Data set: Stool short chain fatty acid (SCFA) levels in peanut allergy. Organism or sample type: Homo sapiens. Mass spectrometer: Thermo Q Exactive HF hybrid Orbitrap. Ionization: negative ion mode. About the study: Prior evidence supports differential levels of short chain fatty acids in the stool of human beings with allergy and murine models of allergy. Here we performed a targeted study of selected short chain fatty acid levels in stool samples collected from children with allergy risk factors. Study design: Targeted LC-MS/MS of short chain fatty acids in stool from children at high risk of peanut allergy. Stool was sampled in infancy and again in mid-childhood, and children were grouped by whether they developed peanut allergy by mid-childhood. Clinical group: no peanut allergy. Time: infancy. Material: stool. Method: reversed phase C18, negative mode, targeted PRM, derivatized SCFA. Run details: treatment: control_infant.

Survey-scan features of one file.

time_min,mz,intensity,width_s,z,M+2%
5.66,183.0657,6.5e3,2,-,-
5.66,160.8414,6.1e3,5,-,-
5.66,324.9430,5.5e3,3,-,-
5.67,180.8127,7.5e3,5,-,-
5.67,464.8794,7.4e3,7,-,-
5.67,356.9247,5.5e3,4,-,-
5.67,165.9300,7.5e3,3,-,-
5.67,414.8907,7.5e3,7,-,-
5.67,222.9061,6.7e3,2,-,-
5.68,333.1219,9.6e3,3,-,-
5.68,366.8881,8.6e3,6,-,-
5.68,254.9418,8.1e3,6,-,-
5.68,338.1136,6.5e3,2,-,-
5.68,323.9384,1.7e4,9,-,-
5.68,229.8744,1.1e4,7,-,-
5.68,366.9314,9.9e3,10,-,-
5.68,420.8604,6.4e3,3,-,-
5.68,155.0705,6.3e3,2,-,-
5.69,201.9321,1.1e4,44,-,-
5.69,155.0307,1.1e4,9,-,-
5.69,169.0501,9.0e3,6,-,-
5.69,182.8995,8.4e3,2,-,-
5.69,488.8951,7.9e3,12,-,-
5.69,174.9139,2.8e4,6,-,-
5.69,321.9416,2.5e4,8,-,-
5.69,339.8852,1.2e4,12,-,-
5.69,272.9546,9.6e3,13,-,-
5.70,456.8625,1.7e4,4,-,-
5.70,207.9186,1.3e4,1,-,-
5.70,275.9065,1.1e4,7,-,-
5.70,325.8627,1.0e4,5,-,-
5.70,198.0286,3.1e4,5,-,-
5.70,279.0005,2.3e4,9,-,-
5.70,178.0586,9.9e3,2,-,-
5.71,312.0728,2.6e4,8,-,-
5.71,471.9572,1.6e4,4,-,-
5.71,256.9210,1.2e4,9,-,-
5.71,402.8995,1.0e4,8,-,-
5.71,429.1214,2.3e4,1,-,-
5.72,273.9839,1.6e4,2,-,-
5.72,338.0046,1.6e4,2,-,-
5.72,340.0035,1.5e4,3,-,-
5.72,236.0469,1.5e4,3,-,-
5.72,232.0464,3.0e4,7,-,-
5.72,277.0026,2.6e4,9,-,-
5.72,399.9578,2.0e4,4,-,-
5.72,448.0717,2.0e4,4,-,-
5.72,343.0072,1.4e4,3,-,-
5.73,297.0012,3.0e4,6,-,-
5.73,474.9554,2.6e4,7,-,-
5.73,150.0189,2.4e4,4,-,-
5.73,293.9540,2.4e4,5,-,-
5.73,292.9873,2.3e4,4,-,-
5.73,273.0926,2.1e4,7,-,-
5.73,370.8873,1.9e4,6,-,-
5.73,181.0805,1.8e4,5,-,-
5.73,333.9672,1.5e4,5,-,-
5.73,314.9246,1.3e4,6,-,-
5.73,297.9623,1.1e4,5,-,-
5.73,153.0631,2.8e4,6,-,-
5.73,433.1338,2.3e4,6,-,-
5.73,450.0722,1.8e4,5,-,-
5.73,200.1650,1.8e4,1,-,-
5.73,197.8118,1.5e4,7,-,-
5.73,196.3429,1.5e4,5,-,-
5.73,464.8794,1.3e4,2,-,-
5.74,281.1088,2.6e4,6,-,-
5.74,282.9369,2.4e4,14,-,-
5.74,179.0648,2.0e4,5,-,-
5.74,181.0156,1.6e4,10,-,-
5.74,350.9244,1.6e4,10,-,-
5.74,296.9726,2.8e4,6,-,-
5.74,266.0673,2.7e4,6,-,-
5.74,231.0309,2.5e4,5,-,-
5.74,333.0515,2.0e4,6,-,-
5.74,420.9076,1.9e4,8,-,-
5.74,204.9666,1.9e4,6,-,-
5.74,295.0531,1.6e4,4,-,-
5.74,462.8794,1.6e4,6,-,-
5.74,288.9538,1.9e4,8,-,-
5.75,203.3273,2.9e4,4,-,-
5.75,445.0528,2.7e4,4,-,-
5.75,407.9913,2.3e4,4,-,-
5.75,428.1089,2.3e4,4,-,-
5.75,174.9155,1.7e4,4,-,-
5.75,339.9883,1.5e4,4,-,-
5.75,241.0662,3.0e4,6,-,-
5.75,174.9963,3.0e4,8,-,-
5.75,234.0497,3.0e4,6,-,-
5.75,176.0460,2.5e4,5,-,-
5.75,300.9970,2.3e4,6,-,-
5.75,429.1213,1.7e4,2,-,-
5.76,430.1148,3.0e4,6,-,-
5.76,407.9711,2.7e4,4,-,-
5.76,200.1658,2.1e4,2,-,-
5.76,293.9824,2.0e4,6,-,-
5.76,273.9839,1.8e4,4,-,-
5.76,379.9226,1.8e4,15,-,-
5.76,167.0344,1.7e4,4,-,-
5.76,182.8964,1.6e4,3,-,-
5.76,278.0898,1.5e4,2,-,-
5.76,282.0736,2.8e4,4,-,-
5.76,447.0533,1.9e4,6,-,-
5.76,235.9901,1.5e4,7,-,-
5.77,320.0660,2.9e4,3,-,-
5.77,318.9225,2.2e4,7,-,-
5.77,294.9538,2.0e4,7,-,-
5.77,347.0851,1.5e4,2,-,-
5.77,343.8677,1.5e4,66,-,-
5.77,178.0617,1.5e4,2,-,-
5.77,297.9779,1.2e4,2,-,-
5.77,193.3412,9.9e3,4,-,-
5.77,264.9349,2.3e4,66,-,-
5.77,164.0459,1.9e4,4,-,-
5.77,252.9970,1.5e4,67,-,-
5.77,294.8857,1.0e4,2,-,-
5.78,398.0824,2.6e4,3,-,-
5.78,275.9816,2.3e4,5,-,-
5.78,396.0515,2.0e4,3,-,-
5.78,250.9650,1.9e4,24,-,-
5.78,330.8997,1.8e4,139,-,-
5.78,292.9094,1.9e4,4,-,-
5.78,187.9417,1.9e4,2,-,-
5.78,194.0893,1.7e4,4,-,-
5.78,337.8897,1.5e4,68,-,-
5.78,197.1080,1.4e4,2,-,-
5.78,312.9359,1.3e4,4,-,-
5.78,351.9012,1.1e4,2,-,-
5.79,188.2239,1.6e4,4,-,-
5.79,437.8490,1.5e4,2,-,-
5.79,250.1452,1.5e4,3,-,-
5.79,427.0960,1.4e4,3,-,-
5.79,182.8962,1.3e4,11,-,-
5.79,180.9291,1.2e4,7,-,-
5.79,354.9579,1.2e4,15,-,-
5.79,401.1322,1.6e4,2,-,-
5.79,230.8871,1.1e4,65,-,-
5.80,296.0892,1.5e4,3,-,-
5.80,277.8771,1.3e4,59,-,-
5.80,247.9626,1.0e4,2,-,-
5.80,363.8702,9.9e3,8,-,-
5.80,390.8750,1.4e4,1,-,-
5.80,235.0568,9.9e3,2,-,-
5.80,250.8877,9.8e3,5,-,-
5.80,225.9157,7.7e3,25,-,-
5.81,194.0112,2.6e4,2,-,-
5.81,181.9373,1.6e4,2,-,-
5.81,287.9061,1.4e4,15,-,-
5.81,229.9373,1.2e4,4,-,-
5.81,350.8590,1.0e4,13,-,-
5.81,172.9292,8.7e3,32,-,-
5.81,291.9518,7.4e3,2,-,-
5.81,173.0814,2.4e4,16,-,-
5.81,182.9212,2.3e4,8,-,-
5.81,322.9047,1.2e4,48,-,-
5.81,429.8605,9.9e3,4,-,-
5.81,324.8828,9.8e3,66,-,-
5.81,226.9276,9.6e3,12,-,-
5.81,172.9820,9.3e3,41,-,-
5.81,278.0900,8.4e3,2,-,-
5.81,151.0393,7.1e3,40,-,-
5.81,320.8915,7.0e3,3,-,-
5.82,176.8168,2.8e4,79,-,-
5.82,166.0134,1.1e4,1,-,-
5.82,352.8728,8.9e3,22,-,-
5.82,489.8301,8.8e3,4,-,-
5.82,169.0500,8.8e3,5,-,-
5.82,333.8956,7.4e3,28,-,-
5.82,276.9802,6.5e3,5,-,-
5.82,243.0100,5.8e3,2,-,-
5.82,333.0846,5.7e3,1,-,-
5.82,401.1715,2.0e4,3,-,-
5.82,294.8856,1.3e4,63,-,-
5.82,400.9101,7.8e3,5,-,-
5.82,323.9098,6.8e3,3,-,-
5.83,239.0150,8.4e3,12,-,-
5.83,402.8994,1.2e4,3,-,-
5.83,301.9347,1.0e4,41,-,-
5.83,424.8190,1.0e4,64,-,-
5.83,182.8996,9.2e3,13,-,-
5.83,360.9749,7.3e3,8,-,-
5.83,162.9818,6.1e3,3,-,-
5.83,458.8627,5.5e3,8,-,-
5.83,300.9324,5.2e3,2,-,-
5.84,194.1062,2.3e4,2,-,-
5.84,199.8992,1.3e4,6,-,-
5.84,190.8880,1.1e4,48,-,-
5.84,271.9250,1.0e4,2,-,-
5.84,290.8740,6.9e3,6,-,-
5.84,227.9668,6.6e3,45,-,-
5.84,178.9937,6.0e3,1,-,-
5.84,250.0472,2.1e4,3,-,-
5.84,235.8612,1.5e4,7,-,-
5.84,404.0856,8.6e3,4,-,-
5.84,325.9069,7.5e3,16,-,-
5.84,166.0134,7.2e3,4,-,-
5.84,248.8911,5.6e3,2,-,-
5.84,276.9225,5.5e3,1,-,-
5.84,209.9352,1.5e4,64,-,-
5.84,183.9126,8.8e3,3,-,-
5.84,396.8826,7.2e3,29,-,-
5.84,166.9427,6.3e3,34,-,-
5.84,300.9197,5.3e3,6,-,-
5.85,197.9399,2.3e4,65,-,-
5.85,365.8898,1.2e4,19,-,-
5.85,159.1020,1.0e4,5,-,-
5.85,324.9432,7.5e3,2,-,-
5.85,242.8759,6.5e3,9,-,-
5.85,185.0427,5.5e3,3,-,-
5.85,174.9978,1.5e4,2,-,-
5.85,443.8318,7.2e3,11,-,-
5.85,314.1526,7.0e3,2,-,-
5.85,382.9120,5.7e3,1,-,-
5.85,169.0864,5.3e3,2,-,-
5.85,244.8884,5.2e3,5,-,-
5.86,399.9206,1.6e4,66,-,-
5.86,328.8951,1.5e4,13,-,-
5.86,273.9237,9.6e3,21,-,-
5.86,351.9014,8.6e3,26,-,-
5.86,163.0394,6.4e3,9,-,-
5.86,327.0670,6.0e3,4,-,-
5.86,308.9075,5.9e3,7,-,-
5.86,356.8313,1.1e4,52,-,-
5.86,207.0510,5.2e3,11,-,-
5.87,366.8881,6.7e3,21,-,-
5.87,187.8732,6.4e3,8,-,-
5.87,177.9517,5.1e3,6,-,-
5.87,224.9134,8.2e3,63,-,-
5.87,295.8822,7.1e3,3,-,-
5.87,438.8747,6.7e3,8,-,-
5.88,308.9168,2.0e4,68,-,-
5.88,225.1073,1.6e4,60,-,-
5.88,293.8853,1.6e4,44,-,-
5.88,315.8643,7.4e3,10,-,-
5.88,441.1235,7.4e3,3,-,-
5.88,390.8926,6.2e3,17,-,-
5.88,469.9138,5.7e3,8,-,-
5.88,411.8555,6.5e3,9,-,-
5.89,272.9446,6.6e3,11,-,-
5.89,421.8428,5.3e3,7,-,-
5.89,204.9367,5.3e3,7,-,-
5.89,464.8794,5.3e3,8,-,-
5.89,174.9157,1.3e4,2,-,-
5.89,324.8593,8.5e3,29,-,-
5.89,327.8976,7.3e3,62,-,-
5.89,185.0063,7.0e3,63,-,-
5.89,377.8581,6.7e3,3,-,-
5.89,351.0953,5.7e3,2,-,-
5.89,263.8897,5.1e3,3,-,-
5.89,343.8942,6.7e3,37,-,-
5.89,237.8978,6.0e3,5,-,-
5.89,216.9371,5.5e3,9,-,-
5.89,264.9097,5.1e3,7,-,-
5.89,226.9006,5.0e3,10,-,-
5.90,319.0827,1.2e4,3,-,-
5.90,181.0155,1.2e4,8,-,-
5.90,292.0945,1.0e4,5,-,-
5.90,224.8829,6.0e3,5,-,-
5.90,283.9297,5.7e3,13,-,-
5.90,249.0305,5.5e3,16,-,-
5.90,434.8741,5.4e3,4,-,-
5.90,359.8532,5.0e3,5,-,-
5.91,418.1226,1.2e4,3,-,-
5.91,166.0136,6.1e3,3,-,-
5.91,168.0021,6.1e3,12,-,-
5.91,325.9017,1.7e4,117,-,-
5.91,294.0738,1.1e4,3,-,-
5.91,394.1197,1.1e4,7,-,-
5.91,392.8471,6.9e3,7,-,-
5.91,354.8963,5.6e3,7,-,-
5.91,169.0864,5.0e3,5,-,-
5.92,205.8395,1.3e4,64,-,-
5.92,199.8992,1.2e4,2,-,-
5.92,417.9258,9.8e3,63,-,-
5.92,391.1036,9.5e3,5,-,-
5.92,323.9009,7.3e3,35,-,-
5.92,339.0774,6.0e3,2,-,-
5.92,225.0619,5.5e3,4,-,-
5.92,363.8893,5.0e3,2,-,-
5.92,469.1197,1.6e4,4,-,-
5.92,155.0707,5.2e3,6,-,-
5.92,355.1266,2.1e4,4,-,-
5.93,267.8484,5.5e3,2,-,-
5.93,492.8067,5.5e3,5,-,-
5.93,199.0972,5.5e3,2,-,-
5.93,209.9189,6.1e3,61,-,-
5.94,180.8129,8.2e3,5,-,-
5.94,168.9056,6.4e3,7,-,-
5.94,173.1179,5.8e3,46,-,-
5.95,341.0894,2.2e4,4,-,-
5.95,488.8296,1.3e4,43,-,-
5.95,278.0980,6.5e3,3,-,-
5.96,233.0681,1.8e4,3,-,-
5.96,268.0580,1.3e4,3,-,-
5.96,199.8991,1.1e4,3,-,-
5.96,244.9398,9.0e3,29,-,-
5.96,263.1504,8.8e3,34,-,-
5.96,236.0678,7.0e3,3,-,-
5.96,186.9336,5.2e3,6,-,-
5.96,189.1320,2.8e4,3,-,-
5.96,315.0686,1.1e4,2,-,-
5.96,387.0955,9.7e3,2,-,-
5.96,296.0529,8.4e3,3,-,-
5.96,337.0797,6.1e3,2,-,-
5.96,398.0825,6.0e3,2,-,-
5.96,257.1202,5.4e3,2,-,-
5.96,292.8707,5.3e3,4,-,-
5.96,166.0136,5.0e3,2,-,-
5.96,313.0715,2.3e4,3,-,-
5.96,330.0949,2.0e4,3,-,-
5.96,391.0880,6.8e3,2,-,-
5.96,254.9419,6.7e3,34,-,-
5.96,189.0529,6.7e3,2,-,-
5.96,200.9403,5.2e3,3,-,-
5.97,200.9975,2.3e4,5,-,-
5.97,235.9900,1.3e4,8,-,-
5.97,181.9170,1.2e4,64,-,-
5.97,291.0741,6.9e3,3,-,-
5.97,168.9197,5.9e3,17,-,-
5.97,178.8149,3.1e4,67,-,-
5.97,166.9073,1.5e4,63,-,-
5.97,207.8366,1.3e4,62,-,-
5.97,416.2425,1.2e4,3,-,-
5.97,347.0851,5.3e3,2,-,-
5.98,187.8884,7.1e3,27,-,-
5.98,244.8883,5.6e3,3,-,-
5.98,401.8832,5.4e3,3,-,-
5.98,174.9150,2.2e4,3,-,-
5.98,296.8827,6.7e3,2,-,-
5.98,242.8776,6.2e3,4,-,-
5.98,282.8801,5.4e3,9,-,-
5.98,355.8939,5.3e3,28,-,-
5.99,310.1051,1.8e4,3,-,-
5.99,235.8632,1.1e4,4,-,-
5.99,180.9301,1.0e4,3,-,-
5.99,346.0814,6.1e3,2,-,-
5.99,267.8484,5.7e3,5,-,-
5.99,341.9062,5.2e3,5,-,-
5.99,269.9066,9.9e3,8,-,-
5.99,323.9387,5.7e3,11,-,-
5.99,209.8336,5.6e3,4,-,-
6.00,356.1219,1.5e4,4,-,-
6.00,249.9193,8.8e3,63,-,-
6.00,199.9394,7.8e3,23,-,-
6.00,154.9458,5.2e3,3,-,-
6.00,160.8414,6.8e3,26,-,-
6.00,196.8847,6.6e3,12,-,-
6.01,265.9110,8.2e3,65,-,-
6.01,249.0995,5.8e3,2,-,-
6.01,324.9086,5.2e3,5,-,-
6.01,329.1028,1.4e4,3,-,-
6.01,199.8991,1.0e4,3,-,-
6.01,360.1322,8.7e3,3,-,-
6.01,356.9247,6.3e3,6,-,-
6.01,171.9405,5.4e3,3,-,-
6.01,284.9324,5.0e3,7,-,-
6.01,367.1013,8.7e3,2,-,-
6.01,180.8123,7.8e3,10,-,-
6.01,259.9197,6.5e3,9,-,-
6.02,217.8655,1.9e4,66,-,-
6.02,447.0943,9.6e3,2,-,-
6.02,350.1114,6.5e3,2,-,-
6.02,198.9223,6.4e3,11,-,-
6.02,166.0139,5.1e3,4,-,-
6.02,215.0098,2.4e4,2,-,-
6.02,199.9210,5.6e3,8,-,-
6.02,220.9128,5.4e3,19,-,-
6.03,189.1321,1.4e4,3,-,-
6.03,181.0159,1.1e4,5,-,-
6.03,288.9150,5.6e3,13,-,-
6.04,398.0825,7.2e3,3,-,-
6.04,194.9664,5.1e3,9,-,-
6.04,166.9261,2.1e4,28,-,-
6.04,308.0531,9.8e3,3,-,-
6.04,347.0852,8.2e3,3,-,-
6.04,261.8928,5.7e3,18,-,-
6.04,303.9325,5.0e3,2,-,-
6.05,320.0660,1.2e4,2,-,-
6.05,265.1311,1.1e4,3,-,-
6.05,158.0145,7.1e3,14,-,-
6.05,281.8552,5.1e3,2,-,-
6.05,199.8993,1.1e4,4,-,-
6.05,236.0679,6.2e3,2,-,-
6.05,423.8437,5.7e3,4,-,-
6.05,422.9457,5.1e3,11,-,-
6.06,174.9137,2.1e4,3,-,-
6.06,493.2693,9.9e3,3,-,-
6.06,240.9943,1.4e4,4,-,-
6.06,273.9189,1.2e4,52,-,-
6.06,363.8765,5.1e3,8,-,-
6.07,228.9603,9.4e3,63,-,-
6.07,324.9431,6.9e3,59,-,-
6.07,467.1428,6.1e3,2,-,-
6.07,294.0738,5.4e3,4,-,-
6.07,250.8844,5.0e3,4,-,-
6.07,222.0884,5.8e3,8,-,-
6.07,190.9042,5.6e3,4,-,-
6.08,321.9044,1.1e4,66,-,-
6.08,243.0110,7.3e3,26,-,-
6.08,166.0137,6.8e3,5,-,-
